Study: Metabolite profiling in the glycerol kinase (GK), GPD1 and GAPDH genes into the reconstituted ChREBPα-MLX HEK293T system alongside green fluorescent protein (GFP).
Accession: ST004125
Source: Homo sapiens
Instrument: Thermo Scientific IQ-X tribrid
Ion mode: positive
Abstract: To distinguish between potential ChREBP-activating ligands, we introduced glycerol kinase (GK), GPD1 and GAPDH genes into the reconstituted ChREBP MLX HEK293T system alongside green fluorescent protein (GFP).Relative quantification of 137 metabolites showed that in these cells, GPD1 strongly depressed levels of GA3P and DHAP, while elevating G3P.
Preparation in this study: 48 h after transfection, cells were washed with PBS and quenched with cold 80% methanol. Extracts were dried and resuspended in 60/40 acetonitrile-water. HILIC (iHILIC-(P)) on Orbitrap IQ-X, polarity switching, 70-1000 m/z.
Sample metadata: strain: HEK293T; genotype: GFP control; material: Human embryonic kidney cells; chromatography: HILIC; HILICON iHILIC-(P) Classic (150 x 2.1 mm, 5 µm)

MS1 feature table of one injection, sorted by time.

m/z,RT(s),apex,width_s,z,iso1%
211.069,276,1.0e5,7,-,-
239.125,277,1.0e5,11,-,-
124.059,277,3.5e4,21,-,-
188.111,277,3.5e4,23,-,-
461.255,278,1.1e5,12,-,-
975.384,278,5.3e4,11,1,35
146.081,278,5.1e4,15,-,-
125.090,278,4.6e4,23,-,-
164.057,278,4.2e4,6,-,-
223.075,278,3.5e4,23,-,-
227.139,280,2.4e5,23,1,12
88.076,280,1.9e5,12,-,-
203.103,280,1.3e5,12,-,-
230.104,280,8.1e4,26,-,-
239.084,280,4.9e4,15,-,-
252.123,280,4.7e4,15,-,-
111.092,280,4.4e4,21,-,-
156.077,280,4.0e4,24,-,-
263.084,280,3.9e4,18,-,-
186.088,280,3.8e4,17,-,-
248.124,280,3.4e4,6,-,-
312.112,282,1.8e5,8,-,-
205.082,282,1.5e5,17,-,-
243.038,282,9.2e4,8,-,-
250.082,282,8.3e4,20,-,-
226.180,282,7.1e4,29,-,-
227.064,282,5.7e4,8,-,-
240.123,282,4.1e4,11,-,-
214.091,283,1.5e5,35,1,12
267.109,283,8.8e4,6,-,-
210.113,283,8.3e4,11,-,-
228.110,283,6.5e4,14,-,-
228.086,283,6.3e4,18,-,-
228.113,283,5.9e4,20,-,-
205.064,283,4.1e4,8,-,-
76.039,283,3.6e4,23,-,-
466.197,285,6.1e5,12,1,19
219.171,285,2.9e5,8,-,-
113.048,285,9.9e4,9,-,-
129.066,285,8.6e4,39,-,-
253.155,285,5.1e4,8,-,-
95.024,285,4.1e4,9,-,-
157.097,285,3.7e4,18,-,-
111.055,286,1.5e5,12,-,-
413.142,286,3.9e4,12,-,-
172.097,288,1.7e5,11,1,10
151.144,288,1.6e5,8,-,-
341.157,288,4.1e4,9,-,-
290.241,288,3.6e4,21,-,-
326.146,289,3.8e5,9,1,16
266.055,289,1.0e5,21,-,-
195.123,289,6.2e4,21,-,-
120.102,289,5.5e4,21,-,-
233.186,289,4.8e4,9,-,-
169.097,289,4.8e4,18,-,-
219.108,289,4.1e4,18,-,-
162.113,289,3.4e4,9,-,-
201.124,291,6.1e5,18,1,9
191.085,291,5.5e5,9,1,10
190.108,291,3.1e5,24,-,-
99.055,291,1.9e5,24,-,-
213.099,291,1.8e5,42,-,-
342.170,291,1.5e5,18,1,15
216.098,291,1.3e5,9,-,-
95.060,291,1.2e5,27,-,-
102.055,291,9.7e4,21,-,-
207.124,291,9.3e4,21,-,-
285.120,291,8.4e4,11,-,-
340.133,291,8.2e4,17,-,-
192.033,291,8.1e4,9,-,-
173.092,291,8.0e4,24,-,-
106.050,291,7.9e4,15,-,-
123.079,291,7.6e4,44,-,-
212.165,291,7.5e4,21,-,-
160.043,291,6.7e4,18,-,-
158.154,291,6.3e4,23,-,-
231.171,291,5.6e4,11,-,-
601.335,291,5.4e4,21,-,-
182.191,291,5.3e4,24,-,-
162.022,291,4.9e4,20,-,-
292.103,291,4.5e4,21,-,-
200.184,291,4.4e4,27,-,-
246.109,291,4.3e4,11,-,-
127.087,291,4.2e4,21,-,-
273.091,291,4.0e4,9,-,-
72.081,291,3.9e4,30,-,-
121.966,291,3.7e4,20,-,-
117.102,291,3.6e4,21,-,-
365.208,291,3.4e4,21,-,-
150.058,291,3.4e4,20,-,-
241.155,292,5.9e5,32,-,-
232.118,292,4.9e5,12,1,12
180.102,292,4.2e5,8,1,10
103.087,292,3.7e5,9,-,-
119.082,292,3.6e5,6,-,-
280.139,292,3.5e5,12,-,-
186.113,292,3.4e5,9,1,10
102.128,292,2.9e5,23,1,7
174.113,292,2.5e5,8,-,-
168.066,292,2.3e5,20,1,9
258.109,292,2.1e5,9,-,-
160.097,292,2.0e5,8,-,-
146.027,292,2.0e5,20,-,-
139.050,292,2.0e5,8,-,-
176.038,292,1.9e5,14,-,-
126.066,292,1.5e5,8,-,-
88.112,292,1.5e5,21,-,-
102.091,292,1.3e5,9,-,-
150.055,292,1.1e5,20,-,-
147.077,292,8.8e4,29,-,-
112.087,292,8.7e4,23,-,-
158.027,292,8.6e4,11,-,-
262.129,292,8.0e4,11,-,-
165.114,292,7.0e4,20,-,-
310.177,292,6.3e4,21,-,-
115.087,292,5.9e4,9,-,-
306.077,292,5.4e4,15,-,-
236.149,292,5.4e4,8,-,-
110.071,292,5.1e4,18,-,-
122.071,292,5.0e4,9,-,-
284.161,292,5.0e4,14,-,-
227.114,292,4.9e4,23,-,-
219.085,292,4.9e4,11,-,-
87.055,292,4.9e4,21,-,-
128.082,292,4.8e4,9,-,-
310.202,292,4.7e4,29,-,-
234.134,292,4.5e4,8,-,-
304.133,292,4.5e4,14,-,-
237.124,292,4.3e4,21,-,-
196.097,292,4.3e4,20,-,-
151.097,292,4.3e4,23,-,-
161.092,292,4.0e4,12,-,-
322.161,292,3.8e4,11,-,-
327.167,292,3.7e4,26,-,-
117.066,292,3.6e4,18,-,-
157.134,292,3.6e4,18,-,-
362.086,292,3.5e4,9,-,-
113.071,292,3.4e4,20,-,-
400.245,292,3.4e4,20,-,-
129.102,294,3.4e5,9,-,-
194.085,294,2.8e5,39,1,10
213.124,294,2.3e5,12,-,-
322.107,294,9.7e4,15,-,-
198.059,294,8.6e4,8,-,-
234.098,294,6.2e4,11,-,-
174.076,294,5.9e4,21,-,-
219.110,294,5.3e4,15,-,-
219.088,294,4.9e4,11,-,-
170.093,294,4.3e4,8,-,-
256.097,295,1.6e5,9,-,-
246.124,295,1.5e5,9,-,-
84.081,295,1.0e5,9,-,-
133.043,295,5.6e4,6,-,-
298.115,297,7.1e4,8,-,-
514.312,297,4.2e4,9,-,-
978.319,298,9.4e4,8,-,-
221.102,298,7.4e4,26,-,-
350.193,298,6.9e4,8,-,-
223.166,298,6.8e4,5,-,-
270.145,298,6.0e4,27,-,-
210.080,298,4.8e4,9,-,-
177.058,298,4.4e4,8,-,-
400.175,300,3.0e5,6,-,-
84.044,300,2.5e5,9,-,-
193.155,300,1.8e5,6,-,-
176.140,300,1.4e5,8,-,-
187.127,300,1.0e5,41,-,-
147.113,300,8.5e4,8,-,-
131.703,300,8.2e4,8,-,-
132.503,300,7.2e4,11,-,-
345.178,300,3.8e4,9,-,-
119.083,301,3.0e5,6,-,-
86.099,301,3.0e5,11,-,-
132.111,301,2.5e5,9,-,-
137.046,301,2.3e5,11,-,-
456.417,301,1.1e5,8,-,-
269.088,301,6.9e4,6,-,-
299.044,301,4.8e4,20,-,-
118.081,303,6.0e5,11,-,-
307.044,303,8.5e4,9,-,-
156.042,304,3.7e5,9,-,-
257.147,304,2.4e5,8,-,-
273.121,304,1.7e5,6,-,-
140.068,304,1.0e5,9,-,-
236.163,304,8.4e4,6,-,-
245.150,304,4.3e4,12,-,-
209.092,306,2.7e5,12,-,-
243.171,306,1.9e5,11,-,-
192.066,306,8.5e4,12,-,-
379.244,306,6.3e4,8,-,-
118.094,308,3.6e5,14,3,21
118.079,309,1.8e5,12,-,-
288.192,309,1.2e5,17,-,-
124.087,311,5.0e5,6,-,-
303.192,311,3.2e5,6,-,-
102.128,311,2.4e5,11,-,-
203.357,311,1.6e5,9,-,-
102.092,311,1.2e5,6,-,-
100.112,311,1.0e5,9,-,-
115.070,311,7.3e4,46,-,-
84.081,311,4.4e4,8,-,-
204.141,312,4.5e5,8,-,-
120.081,312,4.0e5,46,-,-
204.144,312,3.4e5,11,-,-
144.102,312,2.9e5,9,-,-
232.155,312,2.1e5,8,-,-
204.894,312,1.9e5,9,-,-
142.069,312,9.1e4,8,-,-
358.163,314,1.4e5,11,-,-
70.073,315,6.7e4,8,-,-
268.104,317,3.8e5,14,-,-
306.060,317,9.0e4,9,-,-
131.703,317,7.8e4,11,-,-
132.503,317,7.6e4,9,-,-
210.079,317,7.4e4,9,-,-
100.051,317,5.6e4,9,-,-
196.044,317,4.8e4,11,-,-
133.099,318,5.1e5,14,1,10
87.093,318,1.6e5,11,-,-
132.113,318,1.4e5,11,-,-
80.049,318,1.4e5,14,-,-
132.085,318,9.3e4,11,-,-
86.102,318,6.1e4,9,-,-
79.042,318,3.7e4,12,-,-
86.093,320,2.4e5,6,-,-
115.075,320,6.9e4,11,-,-
213.093,320,4.7e4,11,-,-
208.064,320,4.2e4,18,-,-
253.119,320,4.0e4,26,-,-
151.058,321,3.7e5,6,-,-
300.121,321,3.4e5,8,-,-
114.091,321,1.7e5,11,-,-
161.092,321,1.3e5,17,-,-
353.192,321,1.3e5,6,-,-
295.129,321,8.6e4,8,-,-
214.100,321,8.1e4,20,-,-
270.145,321,6.9e4,29,-,-
132.077,321,5.6e4,15,-,-
370.234,321,5.2e4,14,-,-
514.313,321,3.9e4,14,-,-
150.051,323,4.4e5,8,-,-
222.097,323,3.0e5,15,-,-
186.076,323,2.6e5,15,-,-
87.044,323,8.1e4,11,-,-
320.182,323,7.0e4,8,-,-
352.093,323,6.7e4,21,-,-
200.165,323,6.0e4,21,-,-
760.585,323,5.3e4,20,-,-
276.119,323,4.8e4,11,-,-
418.165,323,4.8e4,8,-,-
260.186,323,4.3e4,27,-,-
204.087,324,5.7e5,37,-,-
166.053,324,5.2e5,12,-,-
150.052,324,3.5e5,12,-,-
150.068,324,1.8e5,12,-,-
167.082,324,1.1e5,15,-,-
150.049,324,1.1e5,8,-,-
253.130,324,1.1e5,14,-,-
209.069,324,9.9e4,18,-,-
204.009,324,9.7e4,11,-,-
150.047,324,9.7e4,11,-,-
133.026,324,8.3e4,6,-,-
292.133,324,8.2e4,12,-,-
237.124,324,8.0e4,12,-,-
371.149,324,8.0e4,6,-,-
150.039,324,7.5e4,11,-,-
371.193,324,7.5e4,14,-,-
212.106,324,7.3e4,23,-,-
284.161,324,5.6e4,12,-,-
740.357,324,3.5e4,9,-,-
192.102,326,4.8e5,9,1,11
194.085,326,4.5e5,18,1,7
306.077,326,4.2e5,12,-,-
171.077,326,3.1e5,11,-,-
102.037,326,2.4e5,11,-,-
169.097,326,2.2e5,9,-,-
84.044,326,2.0e5,11,-,-
261.145,326,1.8e5,23,-,-
190.108,326,1.8e5,17,-,-
174.113,326,1.7e5,9,-,-
85.076,326,1.6e5,11,-,-
201.124,326,1.5e5,15,-,-
87.026,326,1.4e5,12,-,-
144.066,326,1.3e5,45,-,-
338.138,326,1.2e5,8,-,-
208.170,326,1.2e5,35,-,-
393.189,326,1.1e5,9,-,-
95.060,326,9.0e4,42,-,-
202.180,326,8.9e4,35,-,-
601.335,326,8.0e4,23,1,45
134.031,326,7.0e4,11,-,-
341.183,326,6.0e4,18,-,-
334.082,326,5.7e4,12,-,-
226.181,326,5.4e4,21,-,-
112.087,326,4.6e4,32,-,-
288.067,326,4.3e4,12,-,-
394.129,326,4.3e4,9,-,-
105.052,326,4.1e4,9,-,-
230.140,326,3.7e4,29,-,-
120.012,326,3.7e4,8,-,-
115.087,326,3.6e4,18,-,-
120.048,326,3.5e4,8,-,-
104.107,327,3.6e5,11,-,-
227.043,327,3.3e5,9,-,-
150.064,327,3.0e5,14,-,-
129.066,327,1.7e5,20,-,-
306.149,327,1.0e5,12,-,-
191.103,327,8.2e4,15,-,-
242.158,327,7.7e4,23,-,-
182.081,327,7.4e4,11,-,-
310.177,327,6.6e4,18,-,-
133.038,327,6.6e4,6,-,-
160.043,327,6.3e4,21,-,-
310.202,327,5.1e4,35,-,-
88.022,327,5.0e4,18,-,-
120.091,327,4.9e4,8,-,-
200.184,327,4.5e4,37,-,-
105.037,327,4.4e4,11,-,-
226.119,327,4.3e4,17,-,-
186.088,327,3.5e4,9,-,-
117.066,327,3.5e4,31,-,-
232.155,329,4.6e5,6,1,12
211.069,329,3.0e5,9,-,-
298.097,329,2.8e5,17,1,12
260.053,329,1.5e5,14,-,-
170.081,329,1.4e5,6,-,-
203.103,329,1.2e5,31,-,-
228.087,329,9.4e4,21,-,-
189.124,329,8.3e4,17,-,-
401.251,329,7.6e4,9,-,-
158.154,329,7.6e4,35,-,-
150.072,329,7.3e4,9,-,-
156.077,329,6.9e4,24,-,-
252.123,329,6.1e4,14,-,-
165.114,329,5.7e4,20,-,-
152.071,329,5.0e4,11,-,-
250.082,329,4.7e4,14,-,-
173.129,329,4.7e4,11,-,-
166.098,329,4.6e4,34,-,-
147.113,329,4.5e4,43,-,-
388.158,329,4.2e4,8,-,-
244.079,329,4.1e4,12,-,-
226.144,329,3.8e4,29,-,-
248.125,330,1.8e5,11,-,-
231.098,330,1.5e5,11,-,-
234.077,330,1.3e5,20,-,-
194.118,330,1.3e5,46,-,-
125.071,330,1.0e5,40,-,-
244.130,330,9.4e4,42,-,-
255.109,330,9.0e4,9,-,-
221.113,330,8.3e4,11,-,-
212.165,330,7.1e4,21,-,-
194.154,330,6.5e4,21,-,-
315.167,330,6.1e4,12,-,-
293.117,330,5.8e4,18,-,-
182.118,330,4.5e4,8,-,-
145.097,330,3.7e4,17,-,-
241.155,332,5.8e5,24,-,-
250.051,332,5.5e5,20,1,6
312.112,332,4.6e5,8,1,14
119.016,332,2.7e5,18,-,-
168.066,332,2.6e5,34,-,-
304.133,332,2.5e5,21,-,-
99.055,332,1.6e5,35,-,-
266.056,332,1.4e5,14,-,-
86.060,332,1.4e5,40,-,-
188.128,332,1.0e5,8,-,-
136.043,332,9.3e4,20,-,-
336.177,332,9.3e4,23,-,-
207.124,332,7.5e4,35,-,-
262.111,332,7.3e4,9,-,-
160.076,332,7.0e4,12,-,-
172.097,332,6.9e4,18,-,-
245.150,332,6.7e4,21,-,-
354.133,332,6.5e4,9,-,-
332.183,332,6.3e4,12,-,-
184.043,332,6.2e4,6,-,-
257.150,332,5.6e4,18,-,-
735.994,332,5.5e4,29,-,-
227.103,332,5.2e4,23,-,-
365.208,332,4.6e4,17,-,-
383.219,332,4.0e4,21,-,-
290.241,332,3.7e4,42,-,-
218.103,332,3.5e4,18,-,-
239.149,332,3.4e4,26,-,-
267.109,334,3.1e5,11,1,13
227.064,334,2.7e5,11,-,-
282.049,334,1.8e5,9,-,-
413.142,334,1.2e5,11,-,-
188.079,334,9.6e4,11,-,-
240.123,334,6.1e4,9,-,-
409.172,335,1.1e5,9,-,-
487.180,335,8.6e4,6,-,-
174.124,337,2.6e5,9,-,-
175.087,337,2.5e5,12,1,9
146.060,337,2.2e5,12,-,-
127.123,337,2.1e5,9,-,-
158.084,337,1.9e5,11,-,-
132.081,337,1.8e5,12,-,-
157.076,337,1.6e5,11,-,-
